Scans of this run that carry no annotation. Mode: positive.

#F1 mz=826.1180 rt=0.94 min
<peaks>
- 188.071 / 27
- 189.076 / 3
- 205.098 / 14
- 622.029 / 100
- 623.032 / 15
- 624.037 / 3
</peaks>

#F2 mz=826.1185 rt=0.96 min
<peaks>
- 188.071 / 24
- 189.074 / 4
- 205.098 / 15
- 206.101 / 3
- 622.028 / 100
- 623.031 / 16
</peaks>

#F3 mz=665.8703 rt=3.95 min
<peaks>
- 125.073 / 3
- 129.105 / 2
- 136.078 / 4
- 159.109 / 2
- 256.147 / 9
- 257.149 / 3
- 263.139 / 4
- 270.113 / 4
- 271.106 / 2
- 284.140 / 9
- 288.122 / 2
- 289.112 / 3
- 298.147 / 3
- 306.140 / 3
- 307.156 / 2
- 403.198 / 16
- 404.207 / 5
- 477.992 / 2
- 483.232 / 2
- 540.004 / 3
- 558.012 / 3
- 567.262 / 2
- 572.257 / 2
- 622.029 / 100
- 623.028 / 11
- 624.027 / 2
</peaks>

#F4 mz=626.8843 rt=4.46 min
<peaks>
- 86.098 / 14
- 120.084 / 5
- 129.103 / 6
- 157.133 / 22
- 158.140 / 5
- 169.099 / 5
- 175.120 / 3
- 185.128 / 17
- 187.146 / 4
- 201.127 / 7
- 215.141 / 5
- 229.121 / 6
- 268.165 / 15
- 270.154 / 4
- 300.154 / 27
- 312.161 / 3
- 330.163 / 6
- 339.198 / 4
- 370.240 / 6
- 393.975 / 3
- 413.242 / 4
- 413.974 / 3
- 432.275 / 4
- 433.287 / 4
- 472.324 / 4
- 478.985 / 4
- 514.292 / 7
- 541.005 / 5
- 542.014 / 8
- 559.019 / 4
- 560.015 / 7
- 571.411 / 5
- 623.033 / 32
- 624.032 / 100
- 625.036 / 11
- 625.306 / 4
</peaks>

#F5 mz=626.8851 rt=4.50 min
<peaks>
- 395.974 / 3
- 450.287 / 4
- 477.992 / 5
- 478.995 / 4
- 479.989 / 3
- 541.015 / 5
- 542.010 / 10
- 560.021 / 4
- 622.019 / 4
- 623.032 / 37
- 624.034 / 100
- 625.022 / 9
</peaks>

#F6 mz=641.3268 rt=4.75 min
<peaks>
- 120.083 / 8
- 374.095 / 5
- 429.178 / 8
- 482.233 / 6
- 528.244 / 35
- 529.253 / 15
- 641.328 / 100
</peaks>

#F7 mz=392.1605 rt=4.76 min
<peaks>
- 105.070 / 4
- 107.048 / 6
- 130.068 / 8
- 145.062 / 5
- 157.067 / 4
- 160.076 / 67
- 161.077 / 6
- 172.076 / 17
- 174.091 / 7
- 184.077 / 4
- 189.104 / 100
- 190.106 / 10
- 199.088 / 11
- 200.074 / 4
- 201.101 / 21
- 202.087 / 14
- 217.098 / 11
- 229.100 / 5
- 245.090 / 10
- 247.104 / 5
- 257.086 / 6
- 275.117 / 5
- 316.144 / 4
- 346.154 / 6
</peaks>

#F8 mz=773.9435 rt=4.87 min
<peaks>
- 126.022 / 3
- 208.065 / 2
- 227.144 / 3
- 319.243 / 4
- 337.253 / 23
- 338.256 / 6
- 462.268 / 100
- 463.271 / 30
- 464.269 / 9
- 465.270 / 2
- 480.278 / 29
- 481.281 / 8
- 482.280 / 3
- 498.289 / 14
- 499.291 / 4
- 516.299 / 4
</peaks>

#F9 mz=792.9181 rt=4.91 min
<peaks>
- 126.021 / 4
- 208.064 / 3
- 213.163 / 3
- 227.144 / 4
- 319.244 / 5
- 337.253 / 26
- 338.257 / 7
- 413.265 / 3
- 462.267 / 100
- 463.270 / 29
- 464.271 / 8
- 480.278 / 20
- 481.281 / 5
- 484.257 / 3
- 498.288 / 7
- 499.302 / 2
- 500.214 / 24
- 501.216 / 8
- 502.220 / 3
- 502.260 / 5
- 516.293 / 3
- 518.221 / 10
- 519.226 / 4
- 520.269 / 8
- 521.277 / 2
- 536.237 / 5
- 538.281 / 19
- 539.282 / 4
- 540.273 / 2
- 554.245 / 12
- 555.246 / 4
- 556.246 / 2
- 560.263 / 5
- 561.267 / 3
</peaks>

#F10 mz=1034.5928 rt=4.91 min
<peaks>
- 337.253 / 11
- 338.256 / 3
- 462.268 / 100
- 463.271 / 30
- 464.269 / 8
- 480.278 / 50
- 481.281 / 16
- 482.279 / 5
- 498.289 / 33
- 499.292 / 11
- 500.289 / 3
- 516.299 / 13
- 517.302 / 4
- 1031.590 / 8
- 1032.593 / 5
</peaks>

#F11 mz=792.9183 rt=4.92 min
<peaks>
- 126.022 / 3
- 148.009 / 3
- 199.150 / 3
- 208.067 / 4
- 227.144 / 4
- 319.242 / 4
- 337.253 / 25
- 338.258 / 9
- 352.158 / 2
- 395.254 / 2
- 413.265 / 2
- 462.268 / 100
- 463.270 / 33
- 464.266 / 11
- 465.278 / 2
- 480.279 / 20
- 481.276 / 6
- 482.271 / 2
- 484.248 / 4
- 498.292 / 10
- 499.293 / 4
- 500.214 / 27
- 501.220 / 8
- 502.225 / 5
- 502.255 / 5
- 516.295 / 3
- 518.227 / 10
- 519.230 / 4
- 520.269 / 8
- 536.241 / 6
- 538.281 / 20
- 539.285 / 8
- 554.247 / 14
- 555.248 / 4
- 560.259 / 5
- 561.263 / 3
</peaks>

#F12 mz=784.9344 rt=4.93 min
<peaks>
- 126.023 / 5
- 148.004 / 5
- 184.075 / 2
- 208.066 / 3
- 227.143 / 3
- 227.177 / 3
- 248.094 / 2
- 319.242 / 5
- 337.252 / 24
- 338.254 / 6
- 395.257 / 6
- 396.251 / 2
- 413.267 / 9
- 414.269 / 3
- 415.272 / 2
- 462.268 / 100
- 463.272 / 32
- 464.269 / 12
- 465.262 / 3
- 480.278 / 22
- 481.283 / 8
- 482.271 / 3
- 484.246 / 10
- 498.289 / 15
- 499.290 / 3
- 500.289 / 3
- 502.260 / 20
- 503.268 / 5
- 516.302 / 3
- 520.206 / 3
- 520.271 / 34
- 521.276 / 10
- 522.273 / 4
- 538.281 / 82
- 539.283 / 26
- 540.279 / 14
</peaks>

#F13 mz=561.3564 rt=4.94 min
<peaks>
- 126.026 / 10
- 184.073 / 13
- 244.071 / 7
- 319.243 / 13
- 320.243 / 8
- 337.215 / 9
- 337.254 / 52
- 338.256 / 21
- 462.265 / 100
- 463.271 / 24
- 464.264 / 10
- 480.280 / 20
- 504.226 / 8
- 506.229 / 35
- 507.243 / 12
- 522.229 / 8
- 524.239 / 58
- 525.248 / 27
- 540.233 / 9
- 554.245 / 26
- 555.250 / 12
- 558.239 / 56
- 559.242 / 23
</peaks>

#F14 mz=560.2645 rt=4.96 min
<peaks>
- 184.074 / 5
- 200.141 / 3
- 337.253 / 9
- 462.267 / 9
- 504.216 / 5
- 506.238 / 8
- 522.231 / 4
- 524.231 / 7
- 554.242 / 10
- 557.255 / 4
- 558.253 / 11
- 560.264 / 100
</peaks>

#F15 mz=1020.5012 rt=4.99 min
<peaks>
- 120.079 / 9
- 242.148 / 3
- 261.125 / 28
- 262.126 / 5
- 276.133 / 5
- 277.138 / 3
- 284.196 / 3
- 332.161 / 31
- 333.164 / 6
- 369.125 / 6
- 389.182 / 100
- 390.183 / 21
- 391.195 / 3
- 440.163 / 4
- 474.270 / 4
- 502.265 / 50
- 503.271 / 15
- 504.267 / 2
- 554.206 / 10
- 560.259 / 3
- 585.338 / 3
- 615.347 / 18
- 616.350 / 10
- 667.295 / 9
- 668.295 / 3
- 698.372 / 3
- 716.404 / 10
- 717.392 / 5
- 738.321 / 8
- 739.327 / 3
- 809.368 / 6
- 910.423 / 10
- 911.421 / 3
- 1010.989 / 3
- 1011.491 / 4
- 1020.497 / 24
</peaks>

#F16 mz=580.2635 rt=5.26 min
<peaks>
- 140.065 / 4
- 536.242 / 5
- 562.253 / 13
- 580.262 / 100
</peaks>

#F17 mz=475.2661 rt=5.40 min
<peaks>
- 179.141 / 9
- 384.116 / 84
- 385.114 / 10
- 402.125 / 100
- 403.128 / 22
- 404.118 / 6
- 420.130 / 5
- 473.248 / 19
- 475.268 / 31
</peaks>

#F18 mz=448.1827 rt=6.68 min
<peaks>
- 131.089 / 5
- 400.184 / 9
- 424.211 / 6
- 430.179 / 6
- 448.184 / 100
</peaks>

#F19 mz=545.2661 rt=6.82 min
<peaks>
- 104.108 / 15
- 125.001 / 5
- 184.074 / 100
- 185.079 / 5
- 505.232 / 6
- 526.331 / 5
</peaks>

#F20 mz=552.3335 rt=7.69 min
<peaks>
- 155.010 / 27
- 173.019 / 20
- 184.075 / 37
- 293.287 / 22
- 367.319 / 100
- 368.327 / 30
- 380.318 / 16
- 506.360 / 11
</peaks>

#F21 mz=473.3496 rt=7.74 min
<peaks>
- 95.084 / 5
- 109.104 / 3
- 112.029 / 30
- 121.034 / 6
- 123.115 / 3
- 131.001 / 15
- 149.011 / 26
- 150.016 / 2
- 167.023 / 11
- 211.206 / 5
- 217.128 / 53
- 218.130 / 2
- 223.050 / 41
- 224.053 / 3
- 226.133 / 14
- 241.058 / 3
- 267.162 / 5
- 285.176 / 15
- 285.246 / 7
- 286.176 / 4
- 286.253 / 2
- 303.185 / 64
- 304.191 / 9
- 305.189 / 2
- 321.197 / 8
- 322.227 / 100
- 322.728 / 36
- 323.230 / 11
- 331.228 / 4
- 341.200 / 6
- 359.212 / 44
- 360.212 / 7
- 377.220 / 27
- 378.226 / 7
- 473.344 / 6
</peaks>

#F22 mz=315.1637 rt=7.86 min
<peaks>
- 97.967 / 3
- 116.988 / 2
- 128.988 / 4
- 133.993 / 2
- 141.018 / 2
- 146.999 / 3
- 155.039 / 6
- 165.060 / 2
- 167.037 / 2
- 183.034 / 3
- 185.049 / 4
- 193.036 / 2
- 197.048 / 5
- 203.060 / 3
- 207.064 / 3
- 210.059 / 2
- 215.058 / 5
- 216.066 / 3
- 217.076 / 4
- 225.083 / 5
- 241.111 / 2
- 243.089 / 4
- 255.084 / 4
- 264.104 / 2
- 315.164 / 100
</peaks>

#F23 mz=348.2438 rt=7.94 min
<peaks>
- 83.087 / 9
- 112.027 / 17
- 121.101 / 7
- 131.002 / 17
- 135.118 / 5
- 149.011 / 28
- 167.022 / 14
- 219.211 / 7
- 223.050 / 18
- 230.132 / 5
- 293.178 / 14
- 311.190 / 100
- 312.194 / 21
- 329.159 / 6
- 329.200 / 73
- 330.203 / 11
</peaks>

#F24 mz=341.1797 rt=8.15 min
<peaks>
- 111.985 / 2
- 141.026 / 3
- 146.994 / 3
- 155.034 / 2
- 183.033 / 2
- 184.037 / 3
- 193.054 / 3
- 197.084 / 2
- 201.044 / 3
- 202.051 / 5
- 211.067 / 3
- 223.065 / 5
- 229.078 / 3
- 241.074 / 4
- 251.096 / 5
- 268.103 / 3
- 269.107 / 2
- 303.127 / 3
- 341.180 / 100
</peaks>

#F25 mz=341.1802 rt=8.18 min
<peaks>
- 105.001 / 3
- 129.994 / 3
- 141.023 / 3
- 148.007 / 4
- 165.025 / 3
- 166.017 / 2
- 171.031 / 3
- 175.029 / 2
- 183.035 / 4
- 189.045 / 3
- 201.041 / 5
- 202.047 / 3
- 205.053 / 2
- 213.080 / 2
- 223.064 / 3
- 229.073 / 4
- 241.075 / 6
- 243.093 / 3
- 251.095 / 6
- 281.099 / 2
- 303.133 / 3
- 341.179 / 100
</peaks>

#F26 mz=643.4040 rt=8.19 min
<peaks>
- 341.179 / 100
- 342.181 / 23
- 343.184 / 3
- 359.186 / 14
- 360.191 / 3
</peaks>

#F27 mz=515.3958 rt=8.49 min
<peaks>
- 95.086 / 4
- 99.023 / 3
- 109.100 / 3
- 112.029 / 16
- 121.032 / 7
- 131.001 / 6
- 149.013 / 14
- 167.024 / 12
- 184.072 / 3
- 223.048 / 25
- 231.143 / 51
- 232.144 / 3
- 239.238 / 5
- 240.148 / 18
- 241.152 / 2
- 295.189 / 4
- 313.206 / 18
- 313.275 / 7
- 331.216 / 45
- 332.218 / 8
- 333.214 / 2
- 349.227 / 4
- 350.258 / 100
- 350.760 / 44
- 351.260 / 15
- 351.760 / 4
- 352.257 / 3
- 359.266 / 5
- 369.232 / 3
- 387.242 / 26
- 388.242 / 7
- 405.252 / 15
- 406.257 / 3
- 409.250 / 2
</peaks>

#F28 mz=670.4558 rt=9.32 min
<peaks>
- 622.033 / 7
- 667.405 / 8
- 668.398 / 5
- 670.453 / 100
</peaks>

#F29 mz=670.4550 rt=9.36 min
<peaks>
- 184.073 / 72
- 185.073 / 5
- 667.404 / 12
- 670.457 / 100
</peaks>

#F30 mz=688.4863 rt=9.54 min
<peaks>
- 117.091 / 7
- 157.121 / 6
- 184.074 / 100
- 186.124 / 6
- 331.217 / 5
- 389.255 / 5
- 447.299 / 13
- 505.336 / 12
- 563.366 / 6
- 679.459 / 9
- 685.448 / 9
</peaks>

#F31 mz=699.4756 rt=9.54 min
<peaks>
- 109.102 / 3
- 184.075 / 44
- 185.081 / 3
- 313.273 / 5
- 314.274 / 3
- 339.291 / 10
- 340.297 / 3
- 561.540 / 3
- 621.421 / 3
- 697.467 / 4
- 699.475 / 100
</peaks>

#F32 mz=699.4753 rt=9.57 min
<peaks>
- 184.074 / 52
- 313.273 / 5
- 339.288 / 20
- 384.329 / 4
- 562.528 / 4
- 699.474 / 100
</peaks>

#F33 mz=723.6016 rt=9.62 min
<peaks>
- 125.000 / 2
- 184.074 / 100
- 185.076 / 8
- 339.296 / 3
- 361.277 / 3
- 549.490 / 7
- 720.514 / 2
- 720.569 / 7
- 721.577 / 4
- 723.602 / 83
</peaks>

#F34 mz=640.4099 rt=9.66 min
<peaks>
- 617.395 / 8
- 637.355 / 4
- 640.410 / 100
</peaks>

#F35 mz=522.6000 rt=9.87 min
<peaks>
- 184.071 / 3
- 381.337 / 3
- 520.593 / 3
- 522.598 / 100
</peaks>

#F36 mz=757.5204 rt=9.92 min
<peaks>
- 184.073 / 100
- 185.076 / 6
- 755.466 / 4
- 757.519 / 66
</peaks>

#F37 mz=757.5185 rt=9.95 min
<peaks>
- 125.000 / 2
- 184.074 / 100
- 185.079 / 4
- 577.517 / 3
- 755.452 / 3
- 757.518 / 59
</peaks>

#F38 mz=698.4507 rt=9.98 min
<peaks>
- 184.074 / 6
- 300.293 / 2
- 311.256 / 3
- 313.273 / 3
- 339.289 / 10
- 340.296 / 3
- 364.268 / 2
- 384.321 / 2
- 514.461 / 2
- 638.450 / 2
- 675.444 / 6
- 675.950 / 6
- 695.472 / 2
- 696.497 / 2
- 698.450 / 100
</peaks>

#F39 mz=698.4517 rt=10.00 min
<peaks>
- 184.075 / 6
- 311.258 / 3
- 313.270 / 6
- 337.273 / 3
- 339.289 / 11
- 340.291 / 3
- 384.319 / 2
- 533.333 / 2
- 675.443 / 4
- 675.946 / 6
- 676.447 / 3
- 695.443 / 2
- 698.450 / 100
</peaks>

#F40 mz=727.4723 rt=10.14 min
<peaks>
- 109.103 / 2
- 125.000 / 1
- 184.074 / 14
- 265.255 / 2
- 308.299 / 2
- 337.272 / 8
- 338.272 / 2
- 339.288 / 29
- 340.293 / 6
- 341.301 / 2
- 390.279 / 8
- 587.542 / 5
- 591.529 / 3
- 704.462 / 5
- 704.976 / 4
- 705.478 / 2
- 724.492 / 2
- 725.401 / 1
- 727.472 / 100
</peaks>

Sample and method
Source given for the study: food metagenome
Acquired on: maXis
Extract: ethanol
Material: food and beverage
Method: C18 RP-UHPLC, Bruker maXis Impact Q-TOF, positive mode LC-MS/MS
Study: Global Foodomics dataset 3500
Tags: food
